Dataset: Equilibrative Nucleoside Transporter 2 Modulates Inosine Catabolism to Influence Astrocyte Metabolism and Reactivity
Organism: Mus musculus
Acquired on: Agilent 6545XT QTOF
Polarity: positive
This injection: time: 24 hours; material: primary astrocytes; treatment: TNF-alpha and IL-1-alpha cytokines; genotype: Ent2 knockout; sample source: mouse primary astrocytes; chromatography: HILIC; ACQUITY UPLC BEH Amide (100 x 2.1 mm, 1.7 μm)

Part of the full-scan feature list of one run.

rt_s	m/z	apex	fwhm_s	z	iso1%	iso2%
456	724.932	8.6e2	4	-	-	-
456	1005.292	8.5e2	4	1	50	-
456	724.789	8.1e2	3	-	-	-
456	1000.693	8.0e2	4	-	-	-
456	858.078	7.9e2	3	3	239	-
456	838.080	7.3e2	4	3	79	-
456	1241.125	7.2e2	3	-	-	-
456	1014.099	7.2e2	3	-	-	-
456	1247.120	6.9e2	3	2	79	-
456	724.646	6.9e2	4	-	-	-
456	1013.897	6.8e2	4	1	59	-
456	716.071	6.6e2	4	-	-	-
456	730.795	6.4e2	3	-	-	-
456	736.358	6.3e2	3	-	-	-
456	1013.496	6.0e2	3	-	-	-
456	1013.295	5.9e2	3	-	-	-
456	1009.299	5.8e2	3	-	-	-
456	1008.896	5.7e2	3	-	-	-
456	1013.696	5.6e2	4	1	85	-
456	852.255	5.4e2	2	3	81	-
456	720.787	5.2e2	4	1	56	-
456	747.209	5.2e2	3	-	-	-
456	1246.870	5.1e2	3	2	153	-
456	834.077	5.0e2	3	-	-	-
456	844.748	4.9e2	3	3	110	-
456	1026.489	4.9e2	3	-	-	-
456	1034.492	4.7e2	2	1	89	-
456	718.498	4.6e2	4	-	-	-
456	840.749	4.3e2	3	-	-	-
456	854.247	4.2e2	2	-	-	-
456	1005.091	4.1e2	3	-	-	-
456	871.744	4.1e2	3	-	-	-
456	1026.290	4.1e2	2	-	-	-
456	724.359	3.8e2	4	-	-	-
456	1010.289	3.1e2	2	-	-	-
456	715.500	1.5e3	4	1	31	-
456	834.246	1.4e3	4	3	157	-
456	721.360	1.4e3	4	-	-	-
456	1005.692	1.4e3	3	-	-	-
456	1005.493	1.4e3	4	1	29	-
456	715.643	1.3e3	4	-	-	-
456	735.927	1.2e3	4	-	-	-
456	624.317	1.1e3	4	-	-	-
456	1030.094	1.1e3	3	-	-	-
456	831.417	1.1e3	4	-	-	-
456	1029.693	1.0e3	3	1	46	-
456	1030.492	8.1e2	3	-	-	-
456	1009.096	7.4e2	3	1	45	-
456	1014.499	6.9e2	3	-	-	-
456	1006.093	6.9e2	4	-	-	-
456	837.913	5.9e2	4	3	129	-
456	862.581	5.7e2	3	3	78	-
456	1029.493	5.5e2	3	-	-	-
456	1035.092	5.2e2	3	-	-	-
456	718.785	4.8e2	3	-	-	-
456	735.641	4.7e2	3	-	-	-
456	1009.695	4.6e2	3	-	-	-
456	1043.698	4.3e2	3	-	-	-
456	1013.096	4.1e2	3	-	-	-
456	739.786	4.1e2	3	-	-	-
456	731.081	4.0e2	2	-	-	-
456	1026.696	4.0e2	3	-	-	-
456	852.423	3.9e2	2	-	-	-
456	725.216	3.9e2	2	-	-	-
456	862.413	3.7e2	3	3	206	-
456	1018.496	3.0e2	3	-	-	-
457	715.786	1.2e3	3	-	-	-
457	621.944	1.1e3	4	-	-	-
457	721.503	9.5e2	4	-	-	-
457	715.929	5.8e2	4	-	-	-
457	724.502	5.6e2	3	-	-	-
457	730.936	5.4e2	3	-	-	-
457	115.076	5.3e2	77	-	-	-
457	855.412	5.1e2	2	-	-	-
457	739.498	4.0e2	2	-	-	-
457	869.586	3.9e2	2	-	-	-
457	1071.464	3.4e2	6	-	-	-
457	1012.896	2.9e2	2	-	-	-
457	835.750	4.6e2	3	-	-	-
457	844.917	4.4e2	3	3	177	-
457	857.574	3.9e2	5	-	-	-
458	857.471	5.0e2	8	-	-	-
458	857.371	2.8e2	3	-	-	-
458	258.110	4.0e2	4	-	-	-
458	375.097	3.8e2	23	-	-	-
458	109.065	3.4e2	9	-	-	-
459	212.094	3.7e2	4	-	-	-
459	153.091	3.3e2	25	-	-	-
460	779.790	5.1e2	3	-	-	-
460	130.159	3.2e2	4	-	-	-
461	857.270	4.4e2	5	-	-	-
461	125.071	3.2e2	6	-	-	-
461	82.998	3.1e2	4	-	-	-
461	100.075	2.6e2	3	-	-	-
462	712.791	7.5e2	2	-	-	-
462	144.102	3.9e2	32	-	-	-
462	399.346	3.6e2	35	-	-	-
462	180.998	2.9e2	9	-	-	-
463	830.753	1.4e3	4	3	76	-
463	712.649	1.3e3	4	-	-	-
463	830.586	1.1e3	3	3	117	-
463	623.444	7.3e2	4	-	-	-
463	997.101	6.5e2	3	-	-	-
463	996.904	5.9e2	3	-	-	-
463	175.119	5.6e2	33	-	-	-
463	830.420	5.6e2	3	-	-	-
463	996.501	4.8e2	3	-	-	-
463	99.099	4.6e2	37	-	-	-
463	715.644	3.9e2	2	-	-	-
463	952.298	3.8e2	4	-	-	-
463	483.273	3.5e2	7	-	-	-
463	996.702	8.2e2	3	-	-	-
463	623.319	7.4e2	4	-	-	-
463	711.932	7.3e2	3	-	-	-
463	623.570	7.1e2	3	-	-	-
464	623.194	7.1e2	4	2	57	-
464	132.076	4.1e2	8	-	-	-
464	714.728	3.0e2	9	-	-	-
464	482.269	1.2e3	9	-	-	-
464	90.110	3.6e2	10	-	-	-
464	105.953	2.7e2	6	-	-	-
465	954.964	3.1e2	4	-	-	-
466	130.159	2.9e2	5	-	-	-
466	82.998	2.9e2	19	-	-	-
467	210.196	4.5e2	24	-	-	-
468	84.045	2.9e2	9	-	-	-
468	128.126	4.3e2	25	-	-	-
470	218.185	4.8e2	35	-	-	-
470	125.071	3.2e2	6	-	-	-
470	139.076	3.8e2	2	-	-	-
471	229.154	3.5e2	6	-	-	-
471	132.076	4.2e2	10	-	-	-
472	138.066	6.1e2	75	-	-	-
472	127.074	3.5e2	28	-	-	-
473	116.071	3.4e2	11	-	-	-
473	113.115	3.4e2	8	-	-	-
473	781.333	3.8e2	4	-	-	-
473	180.998	3.3e2	2	-	-	-
475	137.097	3.1e2	14	-	-	-
475	165.054	2.9e2	6	-	-	-
476	172.181	3.6e2	21	-	-	-
476	139.075	2.7e2	2	-	-	-
476	206.653	6.7e2	14	-	-	-
477	136.062	6.7e2	54	-	-	-
477	155.070	2.7e2	7	-	-	-
478	119.088	2.8e2	5	-	-	-
478	103.955	5.4e2	95	-	-	-
478	79.054	2.6e2	6	-	-	-
479	1074.081	4.0e2	9	-	-	-
479	130.159	3.2e2	14	-	-	-
479	1074.458	6.5e2	18	-	-	-
480	956.737	6.0e2	9	-	-	-
480	954.740	5.3e2	23	-	-	-
481	139.076	3.2e2	7	-	-	-
481	125.071	3.0e2	8	-	-	-
481	84.045	2.8e2	5	-	-	-
481	251.982	2.6e2	3	-	-	-
481	780.065	5.5e2	17	-	-	-
481	956.850	4.2e2	8	-	-	-
481	250.986	3.4e2	28	-	-	-
481	399.346	2.9e2	6	-	-	-
481	957.627	2.9e2	5	-	-	-
481	153.091	2.8e2	5	-	-	-
482	172.181	3.1e2	3	-	-	-
483	952.299	1.4e3	24	-	-	-
483	714.727	1.3e3	23	-	-	-
483	147.169	4.6e2	40	-	-	-
483	957.517	4.5e2	8	-	-	-
483	857.671	1.0e3	20	-	-	-
483	1071.710	8.9e2	23	-	-	-
483	714.476	8.2e2	15	2	81	-
483	1071.836	6.9e2	24	-	-	-
483	130.141	6.0e2	74	-	-	-
483	1074.207	4.6e2	24	-	-	-
483	857.873	4.1e2	15	-	-	-
483	716.725	3.6e2	8	-	-	-
484	714.644	1.4e3	15	-	-	-
484	1071.460	1.3e3	19	-	-	-
484	955.186	9.2e2	18	-	-	-
484	779.976	8.3e2	13	-	-	-
484	857.771	8.2e2	18	-	-	-
484	953.189	5.5e2	24	-	-	-
484	859.769	5.0e2	14	-	-	-
484	957.071	3.7e2	11	3	119	-
484	859.569	6.7e2	7	-	-	-
484	781.609	6.7e2	31	-	-	-
484	859.668	4.4e2	21	-	-	-
485	857.370	1.3e3	19	-	-	-
485	857.471	1.3e3	18	-	-	-
485	952.966	1.1e3	24	-	-	-
485	955.298	6.3e2	24	-	-	-
485	957.294	4.1e2	9	-	-	-
485	124.086	2.9e2	4	-	-	-
485	953.078	8.1e2	17	-	-	-
485	781.791	5.6e2	10	-	-	-
486	779.337	1.3e3	18	-	-	-
486	714.560	1.1e3	10	3	79	-
486	714.811	1.1e3	23	-	-	-
486	1071.208	5.5e2	19	-	-	-
486	781.882	3.8e2	2	-	-	-
486	281.048	3.0e2	8	-	-	-
486	156.961	2.8e2	7	-	-	-
486	779.246	6.0e2	17	-	-	-
486	716.643	4.5e2	3	-	-	-
486	956.958	3.5e2	5	-	-	-
486	84.045	3.1e2	9	-	-	-
487	857.571	1.1e3	21	-	-	-
487	954.963	9.5e2	18	-	-	-
487	152.070	2.5e2	5	-	-	-
487	955.409	5.5e2	14	-	-	-
487	1074.332	4.9e2	26	-	-	-
487	716.474	3.9e2	13	-	-	-
487	1072.087	3.8e2	5	-	-	-
488	715.062	4.5e2	8	-	-	-
488	1074.584	3.9e2	6	-	-	-
488	955.075	9.2e2	21	-	-	-
488	952.188	7.5e2	11	-	-	-
488	781.427	5.6e2	19	-	-	-
488	909.716	5.2e2	7	3	173	-
488	859.468	4.0e2	13	2	92	-
489	909.829	6.4e2	10	3	95	-
489	781.699	6.2e2	21	-	-	-
489	956.628	3.3e2	7	-	-	-
489	781.518	8.9e2	15	-	-	-
489	954.853	7.1e2	22	-	-	-
489	819.146	4.1e2	4	-	-	-
489	90.110	3.9e2	29	-	-	-
490	909.941	7.3e2	10	-	-	-
490	716.560	3.6e2	6	-	-	-
490	1224.522	2.7e2	14	-	-	-
490	779.884	1.2e3	23	-	-	-
490	857.069	3.4e2	4	-	-	-
490	819.347	3.0e2	3	-	-	-
490	210.196	2.9e2	13	-	-	-
491	857.270	1.0e3	16	-	-	-
491	857.170	8.5e2	15	-	-	-
491	819.248	4.5e2	3	-	-	-
491	818.948	3.9e2	8	-	-	-
491	957.184	3.6e2	6	-	-	-
491	1071.585	1.2e3	20	-	-	-
491	140.125	2.8e2	4	-	-	-
492	1071.334	9.7e2	24	-	-	-
492	910.274	3.7e2	8	-	-	-
492	112.076	3.0e2	6	-	-	-
492	779.793	1.5e3	21	-	-	-
492	819.048	5.6e2	7	-	-	-
492	1071.961	5.5e2	25	-	-	-
492	127.074	3.1e2	4	-	-	-
492	1074.583	2.6e2	3	-	-	-
493	116.071	2.9e2	5	-	-	-
493	165.054	2.8e2	4	-	-	-
493	957.294	3.2e2	5	-	-	-
494	109.064	4.1e2	29	-	-	-
494	304.898	3.2e2	7	-	-	-
495	421.328	3.0e2	5	-	-	-
496	780.069	3.5e2	4	-	-	-
496	281.048	3.9e2	9	-	-	-
496	125.071	3.3e2	7	-	-	-
496	82.997	2.4e2	3	-	-	-
496	375.097	2.2e2	3	-	-	-
497	142.142	4.8e2	89	-	-	-
497	359.123	3.8e2	57	-	-	-
497	140.126	3.7e2	7	-	-	-
497	315.239	4.5e2	14	-	-	-
498	113.115	3.6e2	5	-	-	-
498	132.076	4.0e2	10	-	-	-
498	111.080	3.9e2	5	-	-	-
499	205.035	2.3e2	3	-	-	-
499	153.091	2.6e2	4	-	-	-
500	251.981	2.9e2	5	-	-	-
501	222.112	6.6e2	261	-	-	-
502	139.075	2.8e2	15	-	-	-
502	281.048	4.2e2	3	-	-	-
502	128.126	3.9e2	21	-	-	-
502	130.159	3.1e2	19	-	-	-
503	128.070	3.2e2	4	-	-	-
503	111.080	4.5e2	2	-	-	-
503	90.110	3.6e2	27	-	-	-
503	153.091	3.2e2	3	-	-	-
504	147.169	4.0e2	34	-	-	-
504	165.054	2.9e2	5	-	-	-
505	250.987	3.3e2	24	-	-	-
505	235.060	2.6e2	4	-	-	-
506	113.060	4.7e2	78	-	-	-
506	140.126	3.4e2	6	-	-	-
507	210.196	2.8e2	5	-	-	-
507	116.071	3.2e2	17	-	-	-
509	172.181	3.2e2	3	-	-	-
509	139.075	3.3e2	5	-	-	-
510	175.119	3.8e2	18	-	-	-
510	125.071	3.2e2	9	-	-	-
511	763.400	4.4e2	8	-	-	-
512	121.101	4.2e2	38	-	-	-
512	127.074	4.0e2	7	-	-	-
514	827.021	5.9e2	9	-	-	-
514	708.871	4.0e2	7	-	-	-
514	421.328	2.9e2	8	-	-	-
514	205.035	2.9e2	6	-	-	-
514	165.054	2.7e2	6	-	-	-
515	139.050	5.0e2	58	-	-	-
515	901.746	6.6e2	13	-	-	-
515	153.091	3.0e2	7	-	-	-
516	79.054	3.4e2	7	-	-	-
516	902.201	5.6e2	42	-	-	-
516	113.109	3.4e2	9	-	-	-
517	991.917	6.7e2	21	-	-	-
517	82.998	3.0e2	3	-	-	-
517	901.837	7.6e2	10	-	-	-
517	826.767	4.4e2	12	-	-	-
518	902.110	6.5e2	43	-	-	-
518	992.320	5.9e2	29	-	-	-
518	91.054	4.8e2	161	-	-	-
518	139.075	3.7e2	5	-	-	-
519	84.045	3.2e2	19	-	-	-
519	389.275	2.9e2	11	-	-	-
519	111.080	4.6e2	19	-	-	-
519	109.076	4.4e2	68	-	-	-
519	99.099	4.0e2	54	-	-	-
519	140.125	2.7e2	5	-	-	-
520	137.096	3.0e2	3	-	-	-
521	708.946	4.0e2	4	-	-	-
522	826.851	5.3e2	28	-	-	-
522	107.086	2.9e2	9	-	-	-
523	127.075	3.4e2	15	-	-	-
523	122.096	2.6e2	5	-	-	-
523	79.054	3.0e2	4	-	-	-
524	375.097	3.8e2	30	-	-	-
524	902.020	7.4e2	21	-	-	-
524	826.936	5.5e2	25	-	-	-
524	991.818	4.4e2	30	-	-	-
524	763.400	3.3e2	2	-	-	-
525	661.751	5.6e2	3	-	-	-
525	250.986	3.0e2	5	-	-	-
526	251.981	3.4e2	4	-	-	-
527	994.318	2.9e2	6	-	-	-
528	139.075	2.8e2	7	-	-	-
528	82.998	3.0e2	6	-	-	-
529	130.159	3.1e2	8	-	-	-
529	137.096	2.7e2	4	-	-	-
529	205.034	4.1e2	11	-	-	-
529	153.091	3.4e2	7	-	-	-
531	763.248	3.9e2	6	-	-	-
531	132.076	3.8e2	21	-	-	-
531	125.071	3.1e2	7	-	-	-
531	90.111	2.9e2	3	-	-	-
531	399.345	2.5e2	7	-	-	-
533	55.054	4.1e2	42	-	-	-
533	84.045	3.6e2	8	-	-	-
533	992.019	6.9e2	46	-	-	-
533	992.119	6.1e2	38	-	-	-
534	155.069	4.0e2	5	-	-	-
535	109.076	4.3e2	23	-	-	-
535	140.126	2.7e2	5	-	-	-
535	105.103	7.6e2	10	-	-	-
535	992.220	6.6e2	10	-	-	-
535	116.070	3.0e2	4	-	-	-
536	157.133	6.5e2	11	-	-	-
536	114.092	4.5e2	14	-	-	-
536	763.401	3.7e2	3	-	-	-
536	826.767	4.0e2	7	-	-	-
536	304.898	3.3e2	41	-	-	-
536	121.101	3.2e2	6	-	-	-
536	1102.019	2.9e2	4	3	129	-
537	109.064	4.4e2	20	-	-	-
537	263.145	9.5e2	23	-	-	-
537	707.261	5.2e2	15	-	-	-
537	827.018	3.8e2	10	-	-	-
537	261.191	3.8e2	11	-	-	-
537	128.106	3.6e2	10	-	-	-
538	901.928	8.0e2	23	-	-	-
538	511.199	5.1e2	21	-	-	-
538	177.094	4.0e2	10	-	-	-
538	147.169	3.2e2	5	-	-	-
539	128.126	3.6e2	17	-	-	-
540	125.071	2.5e2	4	-	-	-
541	275.207	1.4e3	9	-	-	-
541	116.070	2.8e2	5	-	-	-
542	139.075	3.5e2	10	-	-	-
542	124.076	2.9e2	5	-	-	-
542	86.060	1.1e3	88	-	-	-
542	180.998	5.0e2	158	-	-	-
542	826.935	4.1e2	9	-	-	-
542	826.850	3.7e2	4	-	-	-
543	194.117	9.0e2	248	-	-	-
543	400.648	6.5e2	7	-	-	-
545	172.181	2.6e2	5	-	-	-
545	111.080	4.4e2	12	-	-	-
546	763.324	3.2e2	2	-	-	-
546	156.149	3.3e2	6	-	-	-
546	79.054	3.2e2	8	-	-	-
546	111.044	2.5e2	5	-	-	-
547	902.291	3.7e2	4	-	-	-
547	90.110	2.9e2	5	-	-	-
547	100.075	2.9e2	6	-	-	-
547	210.196	2.8e2	4	-	-	-
548	121.101	3.1e2	9	-	-	-
548	1118.363	2.8e2	6	-	-	-
549	116.071	2.8e2	5	-	-	-
550	1110.916	3.1e2	2	-	-	-
550	1110.644	3.1e2	11	-	-	-
